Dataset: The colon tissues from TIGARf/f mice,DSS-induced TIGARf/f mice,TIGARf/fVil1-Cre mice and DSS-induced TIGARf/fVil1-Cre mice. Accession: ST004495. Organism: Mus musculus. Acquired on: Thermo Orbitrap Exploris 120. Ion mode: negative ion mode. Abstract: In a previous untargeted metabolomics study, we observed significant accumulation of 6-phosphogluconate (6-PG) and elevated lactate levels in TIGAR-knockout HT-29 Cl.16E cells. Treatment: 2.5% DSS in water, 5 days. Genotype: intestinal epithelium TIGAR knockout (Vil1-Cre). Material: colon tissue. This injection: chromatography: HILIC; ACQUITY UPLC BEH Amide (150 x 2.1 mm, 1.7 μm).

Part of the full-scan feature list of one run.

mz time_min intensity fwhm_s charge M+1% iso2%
540.3305 3.96 2.1e6 4 - - -
436.2830 3.97 7.0e6 2 1 23 3
540.3670 3.97 1.6e6 2 1 26 6
526.3150 4.00 2.5e6 2 1 26 15
243.8993 4.00 2.3e6 5 - - -
480.3093 4.04 1.3e7 2 1 25 4
500.2780 4.04 2.5e6 2 1 29 -
122.9758 4.04 1.5e6 7 - - -
367.0989 4.05 4.7e6 3 1 15 3
340.0799 4.05 1.8e6 3 1 13 29
478.2937 4.06 6.6e6 2 1 26 -
452.2779 4.10 9.3e6 2 1 23 4
167.0462 4.21 1.5e6 3 1 9 1
146.9660 4.23 3.1e6 35 - - -
157.0367 4.23 2.3e6 2 1 5 -
166.0180 4.39 1.8e6 3 1 4 5
188.0829 4.50 1.5e6 2 1 12 -
85.0043 4.52 1.6e6 5 - - -
243.8993 4.54 3.7e6 1 - - -
255.8222 4.54 2.4e6 2 - - -
257.8192 4.54 2.2e6 2 - - -
216.8803 4.54 2.1e6 1 - - -
219.8454 4.54 1.5e6 2 - - -
189.8614 4.54 2.6e6 1 - - -
191.8581 4.54 2.0e6 1 - - -
153.8686 4.54 1.5e6 3 - - -
209.9490 4.55 5.5e7 1 1 12 14
170.8332 4.55 1.7e7 19 1 4 61
168.8363 4.55 1.1e7 19 - - -
134.8947 4.55 9.6e6 3 - - -
197.8079 4.55 5.5e6 2 1 7 47
174.8286 4.55 4.3e6 19 - - -
195.8109 4.55 4.2e6 2 - - -
136.8917 4.55 3.0e6 3 - - -
182.9300 4.55 1.8e7 2 1 13 45
163.8403 4.55 1.0e7 3 - - -
164.8394 4.55 1.0e7 3 - - -
162.8425 4.55 9.7e6 2 - - -
166.8355 4.55 5.1e6 3 - - -
94.9251 4.55 1.7e6 1 - - -
152.0023 4.56 2.0e7 3 1 3 4
139.9846 4.56 3.4e6 2 - - -
155.9111 4.56 4.1e6 3 - - -
157.9082 4.56 3.2e6 3 - - -
92.9280 4.56 2.6e6 3 - - -
146.8668 4.56 1.4e6 4 - - -
198.9543 4.59 1.6e6 4 - - -
267.0735 4.62 3.5e7 3 1 11 1
303.0502 4.62 1.7e6 3 1 11 33
132.8679 4.62 2.7e6 3 - - -
134.8652 4.62 2.2e6 3 - - -
162.8391 4.63 2.1e6 6 - - -
155.9112 4.64 4.0e6 1 1 1 88
112.9225 4.64 2.7e6 5 1 1 40
160.8420 4.64 2.7e6 7 - - -
92.9280 4.64 2.6e6 1 - - -
156.9123 4.64 2.5e6 3 1 3 56
94.9251 4.64 1.9e6 2 - - -
300.0395 4.64 1.6e6 2 1 10 -
85.0043 4.64 1.6e6 5 - - -
182.9301 4.64 1.6e7 1 1 12 48
165.8373 4.64 1.1e7 2 - - -
164.8395 4.64 1.1e7 1 - - -
162.8425 4.64 9.3e6 1 - - -
166.8356 4.64 5.5e6 1 - - -
167.8343 4.64 3.6e6 2 - - -
168.8322 4.64 1.6e6 1 - - -
209.9490 4.64 7.0e7 1 1 12 14
170.8332 4.64 1.4e7 3 1 3 63
168.8363 4.64 8.4e6 3 - - -
174.8287 4.64 3.7e6 3 - - -
189.8615 4.64 2.4e6 1 - - -
197.8079 4.65 6.8e6 2 1 8 53
195.8109 4.65 4.7e6 2 1 2 -
191.8581 4.65 1.8e6 1 - - -
153.8686 4.65 1.6e6 3 - - -
255.8222 4.65 2.5e6 3 - - -
216.8804 4.65 2.1e6 2 - - -
243.8993 4.66 4.3e6 2 - - -
257.8192 4.66 2.5e6 3 - - -
219.8454 4.66 1.7e6 3 - - -
245.8948 4.66 1.6e6 2 - - -
85.0043 4.66 1.6e6 12 1 3 -
524.2993 4.70 1.9e6 3 1 26 6
300.0395 4.73 2.8e6 2 1 9 4
170.8332 4.82 9.3e6 11 1 5 66
168.8363 4.82 6.1e6 11 - - -
174.8286 4.82 2.6e6 11 - - -
146.9660 4.86 3.1e6 13 - - -
146.9660 4.96 3.5e6 11 - - -
103.0401 4.99 1.9e7 2 1 5 1
185.0431 4.99 1.9e6 2 - - -
89.0244 5.01 7.4e6 1 1 10 -
187.0419 5.05 6.4e7 3 1 7 1
186.0456 5.05 1.6e7 3 1 3 27
201.0381 5.05 1.2e7 3 1 7 2
221.0123 5.05 2.7e6 3 1 6 5
89.0244 5.05 2.1e8 2 1 4 1
174.0020 5.06 2.0e6 6 - - -
202.0788 5.06 2.0e6 4 1 11 -
171.0275 5.06 2.0e6 5 1 6 -
243.9681 5.07 3.0e6 5 - - -
247.0136 5.07 1.9e6 5 1 9 -
103.0401 5.08 1.8e6 1 1 5 -
85.0043 5.09 1.9e6 9 - - -
325.0889 5.10 3.4e7 6 1 11 2
262.0932 5.10 1.8e7 5 1 11 2
298.0699 5.10 1.5e7 5 1 11 32
244.0827 5.10 1.1e7 5 1 12 1
352.1243 5.10 9.3e6 3 1 15 3
376.0856 5.10 2.1e6 5 1 13 -
154.0510 5.10 2.4e6 5 1 10 -
85.0043 5.10 2.2e6 1 - - -
112.9856 5.10 1.6e6 3 - - -
98.0248 5.13 7.4e6 5 1 5 1
361.1247 5.13 3.5e6 4 1 16 3
85.0043 5.17 2.0e6 4 - - -
130.0874 5.18 2.4e6 4 1 7 -
146.9660 5.25 2.6e6 12 - - -
89.0244 5.31 8.8e6 5 - - -
87.0088 5.31 1.6e6 3 1 3 -
130.0874 5.32 2.2e6 3 1 7 -
146.9660 5.34 2.5e6 2 - - -
85.0043 5.34 1.5e6 2 - - -
217.0030 5.35 8.3e6 28 - - -
146.9660 5.35 2.7e6 13 - - -
85.0043 5.39 2.0e6 4 - - -
218.1034 5.40 3.2e6 2 1 10 1
85.0043 5.42 1.8e6 5 - - -
101.0244 5.47 3.5e6 5 1 5 1
85.0043 5.54 1.6e6 4 - - -
341.0832 5.57 8.1e6 2 1 10 2
314.0649 5.57 3.4e6 2 1 11 33
278.0882 5.58 1.7e7 2 1 11 2
260.0776 5.58 9.6e6 1 1 11 2
140.0354 5.58 5.6e6 1 1 6 -
170.0459 5.58 2.5e6 1 1 6 -
184.0616 5.58 2.0e6 1 1 8 6
134.0473 5.58 1.6e6 2 1 5 -
156.9908 5.62 1.4e8 3 1 5 7
352.9442 5.62 6.5e7 3 1 9 22
450.9215 5.62 4.1e7 3 1 11 30
254.9679 5.62 2.8e7 3 1 7 13
548.8988 5.62 2.3e7 3 1 13 37
646.8757 5.62 2.1e7 3 1 16 47
744.8528 5.62 1.2e7 2 1 18 55
842.8295 5.62 5.9e6 2 1 22 59
940.8063 5.62 2.9e6 3 1 27 74
650.8731 5.62 1.9e6 2 1 14 13
728.8788 5.62 1.5e6 4 1 19 41
1038.7833 5.62 1.5e6 2 1 35 71
202.0788 5.63 2.4e6 3 1 11 -
630.9018 5.63 2.1e6 4 1 18 37
532.9248 5.64 1.9e6 5 - - -
336.9710 5.65 5.1e6 5 1 9 13
434.9476 5.65 3.7e6 5 - - -
238.9940 5.65 2.8e6 6 1 8 8
141.0170 5.67 1.5e7 9 1 4 1
235.9736 5.68 1.4e6 4 1 6 -
181.0718 5.69 3.6e6 2 1 7 -
116.0717 5.70 5.0e6 3 - - -
71.0139 5.70 2.5e6 2 - - -
101.0244 5.70 1.9e6 5 1 5 -
179.0561 5.71 4.0e6 5 1 7 2
113.0245 5.71 1.8e6 5 - - -
119.0350 5.71 1.4e6 5 1 5 -
89.0244 5.71 6.7e6 6 - - -
134.0473 5.72 1.7e6 6 - - -
215.0328 5.77 1.5e6 3 1 6 33
208.9850 5.77 2.3e6 1 - - -
185.0221 5.77 2.6e6 2 1 4 -
286.9780 5.78 2.4e6 3 1 5 -
124.0074 5.79 2.9e8 2 1 0 4
249.0221 5.79 1.5e7 2 1 4 9
499.0512 5.79 8.1e6 2 1 12 18
79.9573 5.79 6.9e6 2 - - -
125.0107 5.79 6.4e6 2 - - -
374.0362 5.79 3.6e6 2 1 8 14
749.0804 5.79 3.0e6 2 1 19 32
624.0660 5.79 3.0e6 2 1 14 22
874.0951 5.79 2.3e6 2 1 29 36
125.0068 5.79 2.0e6 2 - - -
119.9762 5.80 3.6e6 3 1 2 5
146.0459 5.80 2.5e6 2 1 6 -
202.0788 5.81 1.8e6 3 1 10 -
271.0040 5.81 6.5e6 4 - - -
114.0561 5.81 2.4e6 3 1 5 -
208.9850 5.82 4.2e6 2 1 2 4
89.0244 5.83 1.8e6 12 1 4 -
182.0320 5.83 3.2e6 2 1 6 -
139.0262 5.83 2.1e6 2 1 5 -
128.0354 5.85 9.2e6 2 1 0 1
213.0129 5.85 2.5e6 2 1 6 -
217.0030 5.90 1.7e6 14 1 7 -
237.0915 5.90 7.9e6 2 1 8 5
146.9660 6.01 4.4e6 12 - - -
143.9914 6.03 2.2e6 5 - - -
142.0203 6.04 1.3e7 1 - - -
567.0063 6.04 1.8e6 7 - - -
70.3377 6.04 2.9e6 1 - - -
903.0053 6.04 1.5e6 5 1 31 -
127.0013 6.05 3.3e6 4 - - -
79.4492 6.05 3.1e6 1 - - -
537.0166 6.05 2.3e6 3 - - -
455.0128 6.05 2.1e6 3 - - -
649.0094 6.05 1.6e6 7 - - -
305.0231 6.05 1.8e8 3 1 9 2
387.0255 6.05 1.7e8 3 1 11 3
469.0289 6.05 1.3e8 3 1 13 3
551.0321 6.05 1.3e8 3 1 15 4
633.0352 6.05 9.3e7 3 1 18 5
223.0200 6.05 8.9e7 4 1 7 -
715.0382 6.05 6.8e7 3 1 21 6
797.0413 6.05 2.7e7 3 1 23 -
879.0442 6.05 1.6e7 3 1 24 7
961.0469 6.05 1.2e7 3 - - -
70.3377 6.05 4.5e6 2 - - -
373.0100 6.05 2.5e6 4 - - -
619.0196 6.05 2.0e6 3 - - -
124.0016 6.05 1.9e6 4 - - -
1002.5505 6.05 1.5e6 3 - - -
961.5486 6.05 1.5e6 3 - - -
1043.0503 6.06 5.5e6 3 1 27 -
920.0471 6.06 2.5e6 2 1 27 -
701.0222 6.06 1.6e6 3 - - -
141.0170 6.06 3.5e8 4 1 4 1
79.4493 6.06 2.9e6 2 - - -
291.0073 6.06 2.7e6 3 - - -
202.0788 6.07 7.3e6 3 1 10 -
962.0502 6.07 2.9e6 3 1 27 -
1002.0485 6.07 2.8e6 3 - - -
799.0469 6.07 1.9e6 3 1 18 -
203.0870 6.07 1.9e6 3 - - -
143.9915 6.13 2.3e6 3 1 2 -
221.0307 6.15 1.8e6 4 - - -
146.9660 6.23 5.3e6 15 - - -
85.0043 6.24 1.7e6 4 1 2 -
88.0404 6.38 6.0e6 1 - - -
130.0622 6.43 1.1e7 2 1 5 1
283.1136 6.43 8.2e6 3 1 9 1
89.0437 6.43 2.0e6 1 1 14 -
88.0404 6.44 6.2e7 3 1 0 -
129.0194 6.45 4.8e6 2 1 6 1
215.0398 6.45 2.0e6 4 1 5 2
89.0437 6.45 1.6e6 3 - - -
85.0295 6.46 7.5e6 3 1 5 -
245.0432 6.47 7.9e6 2 1 7 2
118.0510 6.57 2.3e6 5 1 5 1
118.0510 6.69 1.5e6 6 - - -
74.0247 6.70 4.4e6 2 1 3 1
146.9660 6.70 6.0e6 22 - - -
74.0248 6.70 4.5e6 4 1 2 1
128.0354 6.86 2.2e6 4 1 6 -
242.0799 6.86 7.7e7 3 1 8 1
316.1167 6.86 4.8e7 3 1 11 2
145.0619 6.86 4.5e7 4 1 6 1
402.1643 6.86 8.6e6 3 1 16 3
127.0514 6.86 7.9e6 4 1 6 1
573.2196 6.86 5.3e6 2 1 21 5
299.1015 6.86 3.9e6 2 1 10 2
659.2675 6.87 1.6e6 2 1 26 7
830.3223 6.87 1.4e6 2 1 29 -
313.1130 6.89 6.2e6 5 1 11 2
230.0395 6.91 5.2e6 6 1 6 1
101.0244 6.92 1.8e6 2 1 4 -
99.0088 6.93 2.8e6 2 1 4 -
117.0194 6.94 4.6e7 2 1 0 1
118.0227 6.94 2.0e6 2 1 1 -
73.0295 6.94 1.7e7 2 1 3 -
99.0089 6.95 1.7e6 1 - - -
146.9660 6.96 2.8e6 3 - - -
179.0561 6.99 1.2e8 2 1 7 1
239.0773 6.99 2.0e7 2 1 9 2
161.0456 6.99 1.3e7 2 1 7 1
104.0354 6.99 5.0e6 3 1 4 -
215.0328 6.99 4.7e6 2 1 7 31
87.0088 6.99 2.7e6 2 1 3 -
182.0224 7.00 2.5e6 3 1 4 -
99.0088 7.00 1.6e6 3 - - -
73.0295 7.00 6.0e6 2 - - -
146.9660 7.01 2.4e6 2 - - -
217.0031 7.02 1.8e6 53 1 9 -
214.0486 7.08 4.3e7 2 1 6 1
299.0262 7.08 1.6e6 2 1 6 2
388.1092 7.09 4.0e6 2 1 13 3
325.1141 7.09 1.6e6 2 1 14 2
115.0037 7.11 3.8e6 2 1 4 1
71.0139 7.11 3.4e6 2 1 4 -
146.9660 7.17 4.1e6 7 - - -
572.0801 7.21 3.3e6 2 1 19 5
174.0408 7.26 8.6e6 2 1 7 1
318.0766 7.26 2.4e6 2 1 11 5
146.9660 7.28 4.2e6 5 - - -
85.0295 7.30 1.8e6 1 1 5 -
129.0194 7.30 3.0e6 4 1 6 -
231.0235 7.30 2.4e6 1 1 6 -
173.0091 7.30 1.8e6 4 1 7 -
128.0353 7.32 3.7e7 2 1 0 1
102.0561 7.32 2.4e7 2 1 5 -
315.0810 7.32 1.1e7 3 1 13 -
337.0629 7.32 3.8e6 3 1 13 3
168.0278 7.32 2.9e6 5 1 7 -
129.0387 7.32 2.1e6 3 1 4 -
146.0459 7.33 1.9e8 2 1 6 1
359.0441 7.33 2.1e6 4 1 13 -
183.9707 7.33 1.5e6 3 - - -
101.0244 7.34 1.7e6 3 1 6 -
231.0234 7.36 2.8e6 3 1 7 -
273.0381 7.41 8.2e6 2 1 8 2
146.9660 7.43 3.7e6 4 - - -
287.0497 7.47 1.5e6 6 1 8 2
101.0244 7.47 1.5e6 2 1 5 -
132.0303 7.48 1.2e7 8 1 5 1
88.0404 7.48 1.9e6 8 1 4 -
217.0079 7.48 1.4e6 8 1 4 2
346.0552 7.60 2.9e6 8 1 12 2
386.0328 7.65 1.7e6 3 1 12 7
146.9660 7.73 3.6e6 15 - - -
628.0562 7.78 3.2e6 2 1 20 5
606.0743 7.79 2.7e7 2 1 20 5
302.5336 7.79 1.4e6 2 2 19 -
662.1018 7.80 9.5e6 2 1 25 6
540.0537 7.80 7.9e6 3 1 18 4
133.0143 7.80 4.5e6 3 1 5 1
333.0594 7.85 3.6e6 2 1 11 3
146.9660 7.86 3.2e6 5 - - -
613.1400 7.91 3.7e6 2 1 24 6
487.0999 7.91 1.7e6 2 1 16 3
388.0550 7.91 4.6e6 1 1 12 3
96.9601 7.92 3.4e7 1 1 0 4
194.9275 7.92 7.6e6 1 - - -
174.9374 7.92 5.1e6 2 - - -
252.9148 7.92 2.2e6 1 - - -
194.9059 7.93 3.2e6 1 - - -
146.9660 7.96 3.3e6 4 - - -
565.0477 8.00 1.2e7 2 1 18 5
445.0528 8.00 3.2e6 2 1 12 3
587.0297 8.00 1.9e6 2 1 17 5
78.9590 8.04 1.0e7 1 - - -
243.0275 8.04 2.2e6 8 1 8 2
78.9590 8.05 1.2e7 2 - - -
210.0285 8.05 4.9e6 3 1 4 1
96.9696 8.05 3.5e6 3 - - -
421.0639 8.05 2.4e6 3 1 9 -
232.0105 8.05 1.6e6 5 1 5 -
133.0143 8.07 3.8e6 10 1 5 -
146.9660 8.18 2.7e6 3 - - -
78.9590 8.35 1.6e6 5 - - -
146.9660 8.51 3.7e6 21 - - -
579.0271 8.55 2.5e6 3 1 18 5
146.9660 8.59 3.4e6 14 - - -
168.0431 8.67 1.7e6 19 - - -
611.1444 8.78 3.0e7 3 1 26 11
305.0687 8.78 2.1e7 3 2 25 -
633.1264 8.78 3.9e6 4 1 27 12
272.0888 8.79 2.1e6 3 1 11 1
306.0674 8.79 1.7e6 3 2 29 -
304.0609 8.79 1.5e6 3 - - -
146.9660 8.83 1.5e6 1 - - -
146.9660 8.85 2.1e6 1 - - -
146.9660 8.93 2.7e6 4 - - -
146.9660 9.06 3.3e6 8 - - -
146.9660 9.09 3.4e6 2 - - -
146.9660 9.18 3.6e6 5 - - -
146.9660 9.25 3.8e6 6 1 0 -
146.9660 9.38 3.8e6 9 - - -
146.9660 9.48 4.0e6 6 - - -
146.9660 9.77 4.1e6 17 - - -
146.9660 10.20 4.1e6 16 - - -
146.9660 10.25 3.9e6 1 - - -
146.9660 10.27 4.1e6 4 - - -
146.9660 10.41 4.0e6 49 - - -
146.9660 11.29 4.3e6 12 - - -
409.3107 11.66 6.4e6 3 1 31 5
146.9660 11.67 3.9e6 22 1 0 -
146.9660 12.10 3.8e6 19 - - -
146.9660 12.18 3.9e6 3 - - -
146.9660 12.21 4.0e6 2 1 0 -
146.9660 12.23 4.0e6 1 - - -
146.9660 12.35 4.4e6 7 - - -
146.9660 12.48 4.9e6 8 - - -
154.9474 12.50 1.7e6 39 - - -
172.9579 12.50 1.6e6 46 - - -
94.9806 12.51 2.0e6 5 - - -
119.0170 12.51 1.7e6 2 - - -
256.9611 12.53 2.5e6 35 - - -
94.9806 12.53 2.2e6 1 - - -
232.9247 12.54 3.6e6 43 - - -
119.0170 12.54 1.6e6 3 1 5 4
292.8914 12.54 1.5e6 35 - - -
119.0170 12.64 1.4e6 36 - - -
94.9806 12.71 1.6e6 5 - - -
146.9660 12.76 2.1e6 2 - - -
94.9806 12.78 1.5e6 3 - - -
146.9660 12.81 2.0e6 3 - - -
146.9660 12.87 1.9e6 4 - - -
73.0295 12.93 2.0e6 11 - - -
73.0295 12.97 2.2e6 2 - - -
255.2330 12.98 3.7e6 66 - - -
146.9660 13.00 1.8e6 2 - - -
